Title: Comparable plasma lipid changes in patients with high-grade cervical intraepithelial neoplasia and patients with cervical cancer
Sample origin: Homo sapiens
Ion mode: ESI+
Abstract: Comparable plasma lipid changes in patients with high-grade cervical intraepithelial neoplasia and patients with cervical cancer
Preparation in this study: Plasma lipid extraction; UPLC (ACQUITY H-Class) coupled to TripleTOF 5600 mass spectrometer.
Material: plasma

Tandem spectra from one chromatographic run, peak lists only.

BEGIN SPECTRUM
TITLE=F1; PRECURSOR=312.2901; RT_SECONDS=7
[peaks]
312.292[1.00]
263.232[0.19]
295.253[0.11]
295.263[0.11]
245.224[0.08]
295.258[0.08]
295.270[0.08]
81.078[0.05]
149.129[0.05]
199.173[0.05]
270.977[0.03]
END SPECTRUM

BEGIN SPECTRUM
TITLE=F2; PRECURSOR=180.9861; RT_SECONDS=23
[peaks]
98.976[1.00]
140.002[1.00]
180.982[0.69]
98.973[0.59]
140.009[0.46]
98.986[0.28]
139.994[0.23]
END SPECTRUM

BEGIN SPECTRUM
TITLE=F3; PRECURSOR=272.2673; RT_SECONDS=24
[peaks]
272.264[1.00]
255.232[0.17]
213.115[0.12]
214.156[0.12]
219.210[0.12]
230.133[0.12]
230.156[0.12]
255.153[0.12]
255.198[0.12]
END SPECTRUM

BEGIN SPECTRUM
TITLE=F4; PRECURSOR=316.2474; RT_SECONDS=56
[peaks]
316.245[1.00]
299.303[0.37]
299.288[0.31]
299.295[0.31]
299.281[0.26]
256.971[0.16]
85.029[0.10]
256.951[0.10]
299.205[0.10]
END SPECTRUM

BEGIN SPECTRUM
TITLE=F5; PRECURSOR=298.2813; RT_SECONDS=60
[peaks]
298.279[1.00]
256.966[0.45]
248.244[0.33]
256.954[0.22]
266.248[0.22]
266.255[0.17]
266.260[0.17]
136.124[0.11]
248.235[0.11]
266.243[0.11]
263.165[0.05]
265.251[0.05]
282.054[0.05]
END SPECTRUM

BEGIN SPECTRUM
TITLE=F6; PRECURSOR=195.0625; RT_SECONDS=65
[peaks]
195.063[1.00]
89.062[0.76]
177.107[0.76]
151.092[0.49]
177.124[0.49]
END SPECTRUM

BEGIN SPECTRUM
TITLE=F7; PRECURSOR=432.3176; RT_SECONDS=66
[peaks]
432.321[1.00]
432.312[0.55]
415.214[0.41]
415.208[0.32]
415.202[0.27]
415.228[0.27]
415.248[0.18]
415.260[0.18]
415.265[0.18]
119.090[0.14]
396.292[0.14]
END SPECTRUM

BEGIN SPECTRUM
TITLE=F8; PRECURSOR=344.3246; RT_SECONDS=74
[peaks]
344.325[1.00]
327.075[0.66]
327.083[0.66]
327.198[0.55]
327.203[0.55]
59.066[0.50]
327.213[0.50]
327.193[0.39]
327.003[0.34]
END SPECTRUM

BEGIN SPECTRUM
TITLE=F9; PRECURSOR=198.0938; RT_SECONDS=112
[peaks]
114.033[1.00]
156.075[1.00]
55.063[0.33]
END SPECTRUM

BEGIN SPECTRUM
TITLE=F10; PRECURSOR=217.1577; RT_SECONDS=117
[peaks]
158.014[1.00]
158.010[0.71]
98.977[0.19]
111.116[0.14]
98.970[0.09]
175.983[0.09]
199.169[0.09]
217.157[0.09]
54.987[0.05]
END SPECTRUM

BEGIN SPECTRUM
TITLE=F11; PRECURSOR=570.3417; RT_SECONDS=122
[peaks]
570.334[1.00]
553.418[0.28]
END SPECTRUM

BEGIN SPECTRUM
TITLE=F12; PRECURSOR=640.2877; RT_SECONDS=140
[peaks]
640.291[1.00]
542.330[0.14]
520.335[0.10]
542.297[0.07]
558.299[0.07]
203.000[0.03]
END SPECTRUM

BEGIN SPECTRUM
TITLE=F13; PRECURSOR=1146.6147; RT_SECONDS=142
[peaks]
1146.630[1.00]
1146.606[0.50]
1146.616[0.50]
1084.361[0.11]
1084.645[0.11]
END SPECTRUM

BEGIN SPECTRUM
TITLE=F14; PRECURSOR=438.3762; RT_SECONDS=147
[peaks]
438.376[1.00]
438.382[0.67]
421.357[0.55]
438.370[0.50]
421.351[0.45]
421.363[0.33]
421.345[0.28]
239.143[0.17]
421.337[0.17]
END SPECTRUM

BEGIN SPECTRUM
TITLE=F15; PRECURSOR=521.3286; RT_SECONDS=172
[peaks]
521.324[1.00]
496.339[0.65]
496.330[0.45]
496.355[0.30]
496.323[0.25]
478.334[0.15]
496.317[0.10]
104.120[0.05]
END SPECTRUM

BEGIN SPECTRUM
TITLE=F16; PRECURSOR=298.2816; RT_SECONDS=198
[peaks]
298.279[1.00]
256.962[0.23]
266.249[0.18]
248.247[0.14]
256.955[0.14]
84.085[0.09]
101.061[0.09]
192.183[0.09]
248.238[0.09]
57.072[0.04]
281.160[0.04]
281.208[0.04]
281.251[0.04]
282.040[0.04]
END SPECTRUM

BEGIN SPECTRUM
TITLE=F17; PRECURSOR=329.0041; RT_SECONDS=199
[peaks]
329.002[1.00]
252.995[0.55]
174.990[0.38]
174.996[0.38]
252.991[0.38]
250.999[0.33]
253.004[0.33]
250.995[0.27]
98.981[0.22]
176.985[0.22]
174.987[0.17]
END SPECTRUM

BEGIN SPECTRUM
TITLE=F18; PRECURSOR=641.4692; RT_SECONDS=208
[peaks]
641.460[1.00]
641.470[0.53]
583.406[0.42]
583.416[0.31]
583.429[0.21]
59.063[0.16]
59.072[0.10]
583.348[0.10]
583.382[0.10]
END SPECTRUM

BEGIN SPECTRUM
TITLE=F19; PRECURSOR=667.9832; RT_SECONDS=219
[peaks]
667.975[1.00]
667.982[0.85]
659.468[0.10]
200.153[0.05]
320.262[0.05]
END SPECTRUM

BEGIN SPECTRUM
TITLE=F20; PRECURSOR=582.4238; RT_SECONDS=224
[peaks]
524.367[1.00]
524.377[0.89]
582.430[0.83]
524.361[0.72]
582.420[0.50]
524.387[0.33]
524.355[0.28]
524.345[0.22]
END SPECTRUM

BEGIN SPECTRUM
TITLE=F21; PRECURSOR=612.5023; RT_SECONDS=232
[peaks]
612.498[1.00]
595.487[0.19]
355.067[0.09]
577.463[0.09]
595.453[0.09]
END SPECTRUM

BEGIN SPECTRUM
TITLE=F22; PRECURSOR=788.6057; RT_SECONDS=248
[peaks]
788.615[1.00]
788.599[0.71]
788.607[0.66]
177.109[0.02]
END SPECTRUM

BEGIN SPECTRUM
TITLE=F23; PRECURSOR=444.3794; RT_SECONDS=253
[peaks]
444.375[1.00]
444.381[0.45]
59.060[0.28]
59.071[0.11]
384.251[0.11]
173.112[0.05]
196.926[0.05]
266.034[0.05]
269.217[0.05]
299.897[0.05]
315.788[0.05]
339.328[0.05]
359.198[0.05]
359.898[0.05]
END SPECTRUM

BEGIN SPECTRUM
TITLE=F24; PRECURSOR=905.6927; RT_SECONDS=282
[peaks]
905.702[1.00]
905.681[0.74]
905.672[0.66]
905.664[0.46]
905.719[0.44]
905.727[0.32]
905.757[0.10]
905.749[0.08]
905.557[0.07]
905.621[0.05]
905.991[0.02]
906.089[0.02]
END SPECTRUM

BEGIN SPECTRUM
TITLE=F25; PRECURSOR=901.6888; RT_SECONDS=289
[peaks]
901.695[1.00]
901.682[0.65]
412.882[0.04]
450.342[0.04]
645.208[0.04]
820.112[0.04]
839.796[0.04]
839.911[0.04]
841.197[0.04]
END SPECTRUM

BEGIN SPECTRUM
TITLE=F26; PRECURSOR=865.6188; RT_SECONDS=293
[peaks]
865.611[1.00]
865.624[0.61]
574.902[0.05]
679.802[0.05]
699.930[0.05]
742.837[0.05]
743.842[0.05]
744.174[0.05]
761.822[0.05]
762.099[0.05]
762.766[0.05]
768.399[0.05]
773.090[0.05]
776.977[0.05]
780.103[0.05]
783.852[0.05]
END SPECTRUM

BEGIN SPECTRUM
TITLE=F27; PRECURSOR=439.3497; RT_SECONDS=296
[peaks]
439.355[1.00]
439.349[0.69]
430.823[0.26]
430.834[0.26]
430.843[0.22]
422.328[0.18]
422.357[0.18]
296.174[0.13]
431.336[0.13]
END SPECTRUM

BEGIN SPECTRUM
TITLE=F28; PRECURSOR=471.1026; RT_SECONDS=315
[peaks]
471.105[1.00]
471.099[0.62]
79.056[0.04]
131.167[0.04]
366.935[0.04]
366.975[0.04]
374.850[0.04]
382.969[0.04]
382.996[0.04]
384.815[0.04]
385.253[0.04]
388.157[0.04]
END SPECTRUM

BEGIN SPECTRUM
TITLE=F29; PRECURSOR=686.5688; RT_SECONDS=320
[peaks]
686.566[1.00]
686.573[0.47]
153.022[0.05]
END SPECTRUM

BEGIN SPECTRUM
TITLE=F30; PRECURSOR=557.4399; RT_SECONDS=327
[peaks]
557.444[1.00]
548.904[0.22]
59.066[0.07]
95.080[0.07]
483.971[0.07]
END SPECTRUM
